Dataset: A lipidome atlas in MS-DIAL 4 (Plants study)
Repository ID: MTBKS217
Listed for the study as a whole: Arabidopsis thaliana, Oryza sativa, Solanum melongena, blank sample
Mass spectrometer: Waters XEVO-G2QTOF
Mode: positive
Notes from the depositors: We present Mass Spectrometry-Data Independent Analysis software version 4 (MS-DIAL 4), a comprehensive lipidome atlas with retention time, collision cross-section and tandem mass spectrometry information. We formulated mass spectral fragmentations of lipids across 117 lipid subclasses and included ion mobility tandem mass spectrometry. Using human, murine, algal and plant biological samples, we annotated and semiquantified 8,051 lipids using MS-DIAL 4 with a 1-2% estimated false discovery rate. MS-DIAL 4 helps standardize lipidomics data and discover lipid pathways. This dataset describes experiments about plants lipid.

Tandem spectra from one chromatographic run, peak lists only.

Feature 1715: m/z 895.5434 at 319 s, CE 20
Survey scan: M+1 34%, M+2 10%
Mz 556.225 Int 100
Mz 616.243 Int 96
Mz 615.241 Int 84
Mz 555.223 Int 79
Mz 557.223 Int 55
Mz 617.244 Int 49
Mz 895.540 Int 41
Mz 614.237 Int 26
Mz 584.221 Int 25
Mz 583.216 Int 20

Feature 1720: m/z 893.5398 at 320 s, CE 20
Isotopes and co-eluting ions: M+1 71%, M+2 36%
Mz 555.222 Int 100
Mz 615.242 Int 87
Mz 556.225 Int 48
Mz 893.537 Int 46
Mz 616.243 Int 45
Mz 614.236 Int 43
Mz 583.218 Int 22
Mz 557.226 Int 22
Mz 617.245 Int 17
Mz 584.219 Int 11

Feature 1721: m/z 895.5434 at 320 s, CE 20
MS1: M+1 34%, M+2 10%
Mz 556.226 Int 100
Mz 616.245 Int 95
Mz 615.241 Int 80
Mz 555.223 Int 75
Mz 557.224 Int 53
Mz 617.245 Int 48
Mz 895.542 Int 40
Mz 584.217 Int 26
Mz 614.236 Int 23
Mz 583.215 Int 18

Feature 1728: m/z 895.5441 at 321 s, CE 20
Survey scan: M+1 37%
Mz 616.244 Int 100
Mz 556.225 Int 99
Mz 615.241 Int 84
Mz 555.223 Int 80
Mz 557.224 Int 57
Mz 617.243 Int 50
Mz 895.540 Int 40
Mz 584.221 Int 23
Mz 614.234 Int 21
Mz 558.226 Int 16

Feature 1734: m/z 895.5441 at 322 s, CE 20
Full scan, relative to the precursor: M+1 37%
Mz 556.227 Int 100
Mz 616.244 Int 90
Mz 555.224 Int 72
Mz 615.242 Int 71
Mz 557.225 Int 53
Mz 895.545 Int 38
Mz 617.256 Int 26
Mz 617.230 Int 23
Mz 584.221 Int 22
Mz 614.238 Int 22

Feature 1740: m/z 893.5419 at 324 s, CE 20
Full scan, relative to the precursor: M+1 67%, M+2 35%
Mz 615.240 Int 100
Mz 555.222 Int 95
Mz 614.235 Int 59
Mz 616.242 Int 43
Mz 893.545 Int 42
Mz 556.224 Int 40
Mz 557.226 Int 29
Mz 583.218 Int 26
Mz 617.244 Int 16
Mz 584.225 Int 7

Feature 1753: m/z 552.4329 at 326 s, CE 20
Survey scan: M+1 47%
Mz 194.109 Int 100
Mz 159.107 Int 98
Mz 209.142 Int 89
Mz 157.100 Int 74
Mz 147.109 Int 70
Mz 173.132 Int 59
Mz 145.102 Int 57
Mz 121.100 Int 52
Mz 109.099 Int 52
Mz 183.120 Int 48

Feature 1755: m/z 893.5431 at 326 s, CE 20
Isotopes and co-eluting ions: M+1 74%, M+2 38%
Mz 615.239 Int 100
Mz 614.242 Int 70
Mz 555.231 Int 63
Mz 893.542 Int 61
Mz 556.225 Int 57
Mz 583.221 Int 38
Mz 555.202 Int 38
Mz 616.232 Int 34
Mz 616.261 Int 31
Mz 557.222 Int 23

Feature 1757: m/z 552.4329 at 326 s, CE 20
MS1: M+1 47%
Mz 187.148 Int 100
Mz 161.128 Int 86
Mz 282.235 Int 86
Mz 105.069 Int 80
Mz 133.103 Int 80
Mz 183.118 Int 79
Mz 109.103 Int 76
Mz 197.134 Int 74
Mz 145.101 Int 71
Mz 157.103 Int 71

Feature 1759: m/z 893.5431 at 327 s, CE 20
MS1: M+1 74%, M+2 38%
Mz 615.246 Int 100
Mz 555.228 Int 68
Mz 614.238 Int 59
Mz 893.541 Int 44
Mz 556.225 Int 42
Mz 616.246 Int 39
Mz 555.203 Int 34
Mz 583.218 Int 28
Mz 616.281 Int 13
Mz 617.251 Int 12

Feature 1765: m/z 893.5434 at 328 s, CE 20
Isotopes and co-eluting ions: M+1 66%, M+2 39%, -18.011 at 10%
Mz 555.223 Int 100
Mz 615.241 Int 91
Mz 614.234 Int 58
Mz 616.247 Int 55
Mz 893.535 Int 38
Mz 556.238 Int 28
Mz 556.215 Int 21
Mz 583.218 Int 20
Mz 557.226 Int 20
Mz 365.992 Int 19

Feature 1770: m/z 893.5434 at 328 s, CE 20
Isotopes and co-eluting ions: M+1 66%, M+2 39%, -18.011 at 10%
Mz 615.239 Int 100
Mz 555.226 Int 78
Mz 614.235 Int 58
Mz 556.228 Int 57
Mz 616.246 Int 55
Mz 893.539 Int 47
Mz 557.228 Int 28
Mz 583.201 Int 19
Mz 583.232 Int 14
Mz 617.231 Int 12

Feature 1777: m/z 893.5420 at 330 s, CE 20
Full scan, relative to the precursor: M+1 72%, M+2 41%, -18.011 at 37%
Mz 615.249 Int 100
Mz 555.229 Int 96
Mz 616.244 Int 56
Mz 614.241 Int 43
Mz 556.231 Int 32
Mz 583.229 Int 23
Mz 557.238 Int 11
Mz 483.186 Int 10
Mz 425.824 Int 10
Mz 617.245 Int 9

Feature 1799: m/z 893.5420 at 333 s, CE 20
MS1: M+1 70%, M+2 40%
Mz 614.236 Int 100
Mz 615.243 Int 93
Mz 555.223 Int 70
Mz 616.242 Int 46
Mz 556.226 Int 36
Mz 893.541 Int 21
Mz 557.226 Int 16
Mz 617.244 Int 14
Mz 481.183 Int 4
Mz 583.214 Int 3

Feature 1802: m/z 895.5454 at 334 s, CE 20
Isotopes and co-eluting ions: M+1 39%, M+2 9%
Mz 615.240 Int 100
Mz 616.242 Int 84
Mz 556.226 Int 56
Mz 614.237 Int 52
Mz 555.223 Int 42
Mz 617.244 Int 38
Mz 557.225 Int 32
Mz 895.547 Int 18
Mz 558.220 Int 9
Mz 618.245 Int 7

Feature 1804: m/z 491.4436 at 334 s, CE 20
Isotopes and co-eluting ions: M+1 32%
Mz 491.443 Int 100
Mz 434.283 Int 2
Mz 351.297 Int 2
Mz 309.235 Int 2
Mz 379.315 Int 2
Mz 153.091 Int 2
Mz 225.146 Int 1
Mz 253.172 Int 1
Mz 197.117 Int 1
Mz 183.093 Int 1

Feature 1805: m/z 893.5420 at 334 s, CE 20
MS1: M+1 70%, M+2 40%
Mz 614.236 Int 100
Mz 615.241 Int 90
Mz 555.223 Int 67
Mz 616.242 Int 45
Mz 556.224 Int 36
Mz 893.543 Int 25
Mz 557.227 Int 15
Mz 617.245 Int 12
Mz 481.186 Int 4
Mz 558.213 Int 3

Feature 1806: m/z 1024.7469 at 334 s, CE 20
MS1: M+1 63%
Mz 307.224 Int 100
Mz 335.257 Int 86
Mz 1024.747 Int 81
Mz 585.450 Int 58
Mz 567.445 Int 26
Mz 308.230 Int 25
Mz 336.262 Int 20
Mz 261.223 Int 19
Mz 423.275 Int 17
Mz 233.185 Int 16

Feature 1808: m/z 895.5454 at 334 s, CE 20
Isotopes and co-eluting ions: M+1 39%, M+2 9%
Mz 615.240 Int 100
Mz 616.242 Int 75
Mz 556.224 Int 52
Mz 614.237 Int 48
Mz 555.224 Int 42
Mz 557.226 Int 34
Mz 617.244 Int 32
Mz 895.548 Int 14
Mz 558.228 Int 9
Mz 618.243 Int 7

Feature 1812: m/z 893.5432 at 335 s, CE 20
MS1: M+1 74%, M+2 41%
Mz 614.237 Int 100
Mz 615.242 Int 89
Mz 555.222 Int 68
Mz 616.243 Int 49
Mz 556.226 Int 33
Mz 893.541 Int 20
Mz 557.227 Int 15
Mz 617.242 Int 12
Mz 481.189 Int 5
Mz 482.193 Int 3

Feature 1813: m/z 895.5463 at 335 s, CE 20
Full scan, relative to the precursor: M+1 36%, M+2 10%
Mz 615.241 Int 100
Mz 616.244 Int 76
Mz 556.227 Int 55
Mz 614.240 Int 49
Mz 555.224 Int 43
Mz 617.244 Int 36
Mz 557.225 Int 30
Mz 895.545 Int 14
Mz 558.225 Int 8
Mz 618.245 Int 7

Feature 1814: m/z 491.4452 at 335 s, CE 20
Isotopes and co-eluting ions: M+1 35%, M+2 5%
Mz 491.447 Int 100
Mz 225.143 Int 2
Mz 111.006 Int 2
Mz 139.035 Int 1
Mz 253.172 Int 1
Mz 167.111 Int 1
Mz 281.203 Int 1
Mz 295.226 Int 1
Mz 407.354 Int 1
Mz 211.139 Int 1

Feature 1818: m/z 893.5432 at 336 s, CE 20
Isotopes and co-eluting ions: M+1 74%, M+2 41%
Mz 614.236 Int 100
Mz 615.241 Int 93
Mz 555.223 Int 69
Mz 616.241 Int 49
Mz 556.226 Int 33
Mz 893.542 Int 23
Mz 557.224 Int 15
Mz 617.245 Int 15
Mz 481.183 Int 6
Mz 583.221 Int 3

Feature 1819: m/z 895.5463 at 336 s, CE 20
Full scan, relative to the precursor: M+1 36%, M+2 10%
Mz 615.240 Int 100
Mz 616.243 Int 78
Mz 614.236 Int 51
Mz 556.227 Int 49
Mz 555.223 Int 40
Mz 617.242 Int 31
Mz 557.222 Int 29
Mz 895.544 Int 14
Mz 618.248 Int 9
Mz 558.225 Int 8

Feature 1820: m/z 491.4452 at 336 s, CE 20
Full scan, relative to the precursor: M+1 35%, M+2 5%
Mz 491.443 Int 100
Mz 109.064 Int 3
Mz 293.204 Int 3
Mz 253.183 Int 3
Mz 111.008 Int 2
Mz 267.199 Int 2
Mz 211.131 Int 2
Mz 237.146 Int 1
Mz 225.155 Int 1
Mz 197.107 Int 1

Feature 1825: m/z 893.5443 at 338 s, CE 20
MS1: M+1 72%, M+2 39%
Mz 614.238 Int 100
Mz 615.242 Int 93
Mz 555.222 Int 61
Mz 616.243 Int 49
Mz 556.225 Int 33
Mz 893.545 Int 21
Mz 617.245 Int 15
Mz 557.225 Int 15
Mz 481.188 Int 7
Mz 482.191 Int 5

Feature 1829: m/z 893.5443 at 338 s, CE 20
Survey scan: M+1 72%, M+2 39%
Mz 614.236 Int 100
Mz 615.242 Int 93
Mz 555.224 Int 62
Mz 616.243 Int 47
Mz 556.227 Int 29
Mz 893.541 Int 22
Mz 557.226 Int 15
Mz 617.243 Int 15
Mz 481.192 Int 6
Mz 583.220 Int 2

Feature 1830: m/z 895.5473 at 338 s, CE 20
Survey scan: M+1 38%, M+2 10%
Mz 615.240 Int 100
Mz 616.244 Int 76
Mz 556.227 Int 51
Mz 614.238 Int 45
Mz 555.227 Int 37
Mz 617.247 Int 33
Mz 557.225 Int 26
Mz 618.250 Int 8
Mz 893.536 Int 6
Mz 481.183 Int 5

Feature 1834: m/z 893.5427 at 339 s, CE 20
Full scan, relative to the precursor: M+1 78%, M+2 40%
Mz 614.237 Int 100
Mz 615.242 Int 84
Mz 555.221 Int 60
Mz 616.241 Int 47
Mz 556.228 Int 25
Mz 893.540 Int 24
Mz 557.228 Int 12
Mz 617.246 Int 12
Mz 481.188 Int 7
Mz 482.181 Int 2

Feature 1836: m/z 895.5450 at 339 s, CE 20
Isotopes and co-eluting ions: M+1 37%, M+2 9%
Mz 615.239 Int 100
Mz 616.244 Int 80
Mz 556.223 Int 51
Mz 614.242 Int 47
Mz 555.225 Int 38
Mz 617.239 Int 38
Mz 557.221 Int 26
Mz 895.543 Int 14
Mz 618.239 Int 8
Mz 617.274 Int 7
